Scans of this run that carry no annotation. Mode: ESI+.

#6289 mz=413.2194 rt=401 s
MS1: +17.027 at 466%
10-40%: 46.063 70.067 76.019 118.068 123.086 129.058 136.062 138.954 151.017 167.082 175.124 179.063 183.142 184.083 187.118 192.097 194.057 199.116 216.095 217.102 225.177 234.105 235.168 248.038 263.176 266.893 275.948 280.131 284.128 290.054 292.073 301.142 403.252
above 40% of base peak: 116.071 227.113 298.157

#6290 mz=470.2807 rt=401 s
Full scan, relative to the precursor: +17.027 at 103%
below 10%: 70.069 71.011 84.082 104.108 116.076 142.033 159.093 162.085 164.073 176.063 179.052 208.062 220.055 220.990 225.133 226.125 227.122 233.069 238.078 245.065 254.162 256.097 258.157 291.082 295.107 323.079 337.207 341.238 348.081 355.215 386.107 434.126 462.359
10-40%: 129.106 470.277
above 40% of base peak: 213.132

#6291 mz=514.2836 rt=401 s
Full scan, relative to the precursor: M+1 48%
below 10%: 44.010 52.053 70.068 71.088 85.104 95.912 99.119 102.058 106.001 112.090 113.136 121.022 148.152 175.132 177.045 181.849 186.194 206.052 243.098 251.119 255.160 268.243 272.172 287.144 304.012 306.923 310.731 311.274 341.212 349.330 355.215 368.029 399.235
10-40%: 213.132 417.225
above 40% of base peak: 514.285

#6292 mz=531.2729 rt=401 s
10-40%: 49.010 73.085 114.060 159.117 169.103 185.099 187.110 188.119 189.093 196.016 199.070 200.078 211.110 213.882 216.132 217.090 224.120 226.125 227.141 233.052 234.193 243.059 244.186 245.180 260.202 266.866 272.126 280.736 357.260 399.825 411.161 415.201 463.756 514.301
above 40% of base peak: 72.082 401.043

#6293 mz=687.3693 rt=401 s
10-40%: 75.964 84.082 93.082 129.104 177.228 208.182 250.100 261.121 269.100 270.041 284.104 290.359 300.279 313.290 342.212 357.239 398.446 398.963 403.196 405.725 408.354 419.099 431.103 432.105 462.522 487.182 513.256 531.312 568.052 571.376 582.285 594.153 614.376 639.436 677.635
above 40% of base peak: 687.372

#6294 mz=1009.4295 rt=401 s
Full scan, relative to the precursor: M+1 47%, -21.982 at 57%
below 10%: 44.911 131.857 144.061 255.142 333.155 336.890 356.968 361.662 416.126 430.217 431.941 525.481 538.280 553.991 565.292 605.373 615.969 651.683 686.882 687.375 687.895 704.067 744.165 796.896 822.445 855.904 859.876 872.097 875.953 899.919 919.898 924.234 931.760 948.709 992.556
above 40% of base peak: 1009.421

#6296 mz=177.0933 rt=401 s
below 10%: 41.001 43.018 105.082 119.056 121.104 124.070 125.050 125.919 127.962 130.075 136.026 137.979 139.093 142.095 142.991 148.191 149.024
10-40%: 55.020 61.902 72.082 74.008 83.060 85.914 88.075 97.053 113.069 114.078 115.063 117.059 117.834 118.055 131.049
above 40% of base peak: 70.067 71.069 85.043 134.102

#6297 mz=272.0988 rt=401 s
10-40%: 42.958 60.059 68.998 72.058 83.063 98.978 100.043 104.099 107.064 110.070 112.089 114.054 121.098 122.113 124.984 139.055 141.003 145.989 147.950 149.062 154.968 157.103 161.031 166.995 168.019 175.122 178.997 213.128
above 40% of base peak: 70.068 71.071 75.029 116.074 151.055 153.069 169.066 197.068

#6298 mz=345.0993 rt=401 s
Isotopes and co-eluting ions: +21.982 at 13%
below 10%: 72.046 97.033 113.999 124.037 128.072 129.108 130.056 136.067 142.044 149.044 151.057 155.087 167.039 168.012 226.072 244.180 252.053 270.062 278.089 311.038
10-40%: 44.050 70.069 116.073 152.036 156.072 216.052 253.038 283.051 296.088 300.077 328.062
above 40% of base peak: 127.088 173.097 199.018 310.063 345.101

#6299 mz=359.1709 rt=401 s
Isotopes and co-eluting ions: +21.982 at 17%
below 10%: 55.042 60.059 84.086 102.058 116.071 129.109 134.045 148.063 173.101 175.130 191.072 212.112 227.124 244.175 262.114 289.029 291.041 323.188 329.224 345.098
10-40%: 88.075 127.088 141.108 155.087
above 40% of base peak: 70.065

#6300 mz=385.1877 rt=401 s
below 10%: 88.028 129.061 171.077 173.068 185.103 196.065 213.093 252.098 288.133 340.939 385.186
10-40%: 127.091 134.030 136.069 155.087 198.129 231.110
above 40% of base peak: 70.067 116.071 270.117

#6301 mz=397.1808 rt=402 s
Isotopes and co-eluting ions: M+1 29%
below 10%: 72.047 136.069 250.103 270.120
10-40%: 120.047 121.050
above 40% of base peak: 100.078

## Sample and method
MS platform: ABI Sciex 6600 TripleTOF
Study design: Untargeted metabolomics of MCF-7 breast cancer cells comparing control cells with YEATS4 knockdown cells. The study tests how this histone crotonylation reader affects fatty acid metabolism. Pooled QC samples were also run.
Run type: pooled QC
Sample: sample source: MCF-7 cell; material: Breast cancer cells; chromatography: Reversed phase; ACQUITY UPLC BEH Amide (100 x 2.1mm,1.7um); treatment: quality control
Dataset: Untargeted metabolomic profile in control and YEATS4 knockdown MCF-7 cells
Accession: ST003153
